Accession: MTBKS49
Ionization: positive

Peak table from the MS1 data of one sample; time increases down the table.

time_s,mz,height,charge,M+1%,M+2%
273,1763.981,7.2e1,1,97,-
273,1847.368,7.1e1,1,104,87
273,1282.251,6.8e1,-,-,-
273,1182.345,6.7e1,-,-,-
273,1387.289,5.4e1,-,-,-
273,1784.445,5.0e1,-,-,-
273,1643.362,5.0e1,-,-,-
273,1210.261,1.6e2,-,-,-
273,1206.264,1.0e2,-,-,-
273,1504.347,5.6e1,1,86,-
273,1790.938,5.3e1,1,138,-
273,1139.191,4.8e1,-,-,-
273,129.055,4.3e1,-,-,-
273,1137.188,4.2e1,-,-,-
274,674.118,1.8e2,1,36,-
274,669.116,6.1e1,-,-,-
274,1213.759,5.8e1,1,89,-
274,703.060,4.2e1,-,-,-
275,717.150,2.1e2,1,43,53
275,694.135,1.6e2,1,42,58
275,528.061,1.6e2,1,35,-
275,449.112,1.4e2,-,-,-
275,635.099,1.0e2,-,-,-
275,707.063,1.0e2,-,-,-
275,534.059,8.4e1,-,-,-
275,646.100,7.2e1,-,-,-
275,715.127,6.7e1,-,-,-
275,697.145,6.4e1,-,-,-
275,628.094,4.8e1,-,-,-
275,573.090,1.4e2,1,42,-
275,633.098,5.2e1,-,-,-
275,637.090,4.3e1,-,-,-
275,550.065,4.1e1,-,-,-
276,701.050,5.6e1,-,-,-
276,341.140,4.5e1,-,-,-
276,140.996,6.4e1,-,-,-
276,186.982,5.4e1,-,-,-
277,1097.220,1.8e2,-,-,-
277,1099.222,1.6e2,-,-,-
277,1244.282,1.5e2,-,-,-
277,1246.282,1.1e2,1,52,-
277,499.268,1.0e2,-,-,-
277,1823.443,9.1e1,-,-,-
277,713.121,7.2e1,-,-,-
277,710.119,4.5e1,-,-,-
277,1273.288,1.6e2,-,-,-
277,747.162,1.3e2,-,-,-
277,1127.234,1.3e2,-,-,-
277,631.171,1.3e2,-,-,-
277,317.067,1.2e2,-,-,-
277,1852.461,9.8e1,-,-,-
277,1187.335,9.3e1,-,-,-
277,948.153,6.5e1,-,-,-
277,1095.237,5.7e1,-,-,-
277,735.082,4.2e1,-,-,-
278,1129.235,1.2e2,-,-,-
278,603.095,9.9e1,-,-,-
278,219.102,8.1e1,-,-,-
278,561.183,7.3e1,-,-,-
278,737.070,7.3e1,-,-,-
278,662.098,7.1e1,-,-,-
278,945.168,5.8e1,-,-,-
278,731.081,4.4e1,-,-,-
278,512.208,7.6e1,-,-,-
278,334.025,6.9e1,-,-,-
278,625.166,6.8e1,-,-,-
279,147.045,1.6e2,-,-,-
279,231.976,6.5e1,-,-,-
279,165.057,4.3e1,-,-,-
279,437.151,5.5e1,-,-,-
280,292.202,1.9e2,-,-,-
280,154.968,8.1e1,-,-,-
280,413.039,8.0e1,-,-,-
281,310.093,5.6e1,-,-,-
281,130.066,9.0e1,-,-,-
281,292.081,6.2e1,-,-,-
281,323.221,5.7e1,-,-,-
282,139.991,5.2e1,-,-,-
282,348.995,2.0e2,1,27,-
282,140.996,7.2e1,-,-,-
282,560.265,6.2e1,-,-,-
282,142.988,4.8e1,-,-,-
282,531.268,4.1e1,-,-,-
284,188.111,1.5e2,-,-,-
284,306.136,4.6e1,-,-,-
284,527.267,4.1e1,-,-,-
284,471.131,1.3e2,-,-,-
284,325.110,1.3e2,1,34,-
284,373.128,9.9e1,-,-,-
284,128.953,4.6e1,-,-,-
285,489.141,1.2e2,-,-,-
285,337.107,6.9e1,-,-,-
285,186.983,6.5e1,-,-,-
285,458.124,5.9e1,-,-,-
285,292.204,1.0e2,-,-,-
285,178.992,5.3e1,-,-,-
286,141.959,8.1e1,-,-,-
286,182.963,7.5e1,-,-,-
286,193.049,4.8e1,-,-,-
287,451.112,6.7e1,-,-,-
287,147.046,9.9e1,-,-,-
287,595.167,9.5e1,-,-,-
287,336.985,8.0e1,-,-,-
288,541.186,2.0e2,1,31,19
288,337.114,4.5e1,-,-,-
289,759.171,1.4e2,-,-,-
289,529.136,6.0e1,-,-,-
289,379.043,2.0e2,-,-,-
289,621.081,1.3e2,-,-,-
289,699.263,1.2e2,-,-,-
289,715.032,1.2e2,-,-,-
289,415.977,9.9e1,-,-,-
289,371.030,7.1e1,-,-,-
289,146.065,5.5e1,-,-,-
289,187.983,4.5e1,-,-,-
290,703.152,2.1e2,-,-,-
290,207.984,1.9e2,-,-,-
290,730.090,1.8e2,1,46,-
290,436.028,1.6e2,1,28,-
290,358.115,1.3e2,-,-,-
290,398.026,1.3e2,-,-,-
290,603.064,1.2e2,-,-,-
290,734.092,1.1e2,-,-,-
290,771.105,1.1e2,-,-,-
290,1074.172,9.9e1,-,-,-
290,373.078,9.6e1,-,-,-
290,681.167,9.6e1,-,-,-
290,392.045,9.3e1,-,-,-
290,477.042,7.2e1,-,-,-
290,342.093,7.2e1,-,-,-
290,369.014,6.6e1,-,-,-
290,705.135,5.8e1,-,-,-
290,773.069,4.9e1,-,-,-
290,619.082,4.8e1,-,-,-
290,400.015,4.8e1,-,-,-
290,442.024,4.8e1,-,-,-
290,207.413,1.9e2,-,-,-
290,233.973,1.5e2,-,-,-
290,748.104,1.0e2,1,73,-
290,477.036,7.7e1,1,38,-
291,809.331,9.1e1,-,-,-
291,297.082,4.2e1,-,-,-
291,530.254,6.9e1,-,-,-
291,625.176,5.6e1,1,39,-
291,350.010,4.2e1,-,-,-
292,707.098,7.9e1,-,-,-
292,212.092,6.5e1,-,-,-
292,251.183,6.0e1,-,-,-
292,303.050,5.3e1,-,-,-
292,538.835,5.1e1,2,62,-
292,273.163,4.7e1,-,-,-
293,580.184,4.7e1,-,-,-
293,561.165,6.9e1,-,-,-
293,319.023,4.3e1,-,-,-
294,730.094,1.5e2,-,-,-
294,358.114,1.1e2,-,-,-
294,531.030,1.1e2,-,-,-
295,436.017,1.8e2,-,-,-
295,395.012,1.7e2,-,-,-
295,435.027,1.3e2,-,-,-
295,379.047,1.2e2,-,-,-
295,431.030,9.3e1,1,44,-
295,533.028,4.8e1,-,-,-
295,690.196,1.1e2,-,-,-
295,746.125,7.1e1,-,-,-
295,749.093,4.9e1,-,-,-
296,571.030,1.1e2,-,-,-
296,572.037,1.1e2,-,-,-
296,202.126,5.4e1,-,-,-
296,290.970,4.4e1,-,-,-
296,206.991,2.0e2,2,27,-
296,161.954,1.9e2,-,-,-
296,180.033,1.9e2,-,-,-
296,583.069,1.1e2,-,-,-
296,234.965,8.8e1,-,-,-
296,448.958,8.0e1,-,-,-
296,277.961,6.4e1,-,-,-
296,207.991,5.9e1,-,-,-
296,146.997,5.7e1,-,-,-
296,285.935,4.9e1,-,-,-
296,467.987,4.6e1,-,-,-
296,184.046,4.5e1,-,-,-
297,281.958,2.0e2,1,21,-
297,179.040,1.8e2,-,-,-
297,119.054,1.7e2,-,-,-
297,456.995,1.6e2,-,-,-
297,200.019,1.4e2,-,-,-
297,235.971,1.1e2,-,-,-
297,446.967,9.2e1,-,-,-
297,137.993,8.8e1,-,-,-
297,163.949,8.2e1,-,-,-
297,283.943,7.4e1,-,-,-
297,273.167,4.3e1,-,-,-
299,449.110,2.2e2,1,27,-
299,287.054,1.9e2,1,19,15
299,544.268,1.8e2,-,-,-
299,898.369,1.8e2,1,63,25
299,477.640,7.2e1,2,54,-
299,1063.445,6.7e1,-,-,-
299,530.251,6.3e1,-,-,-
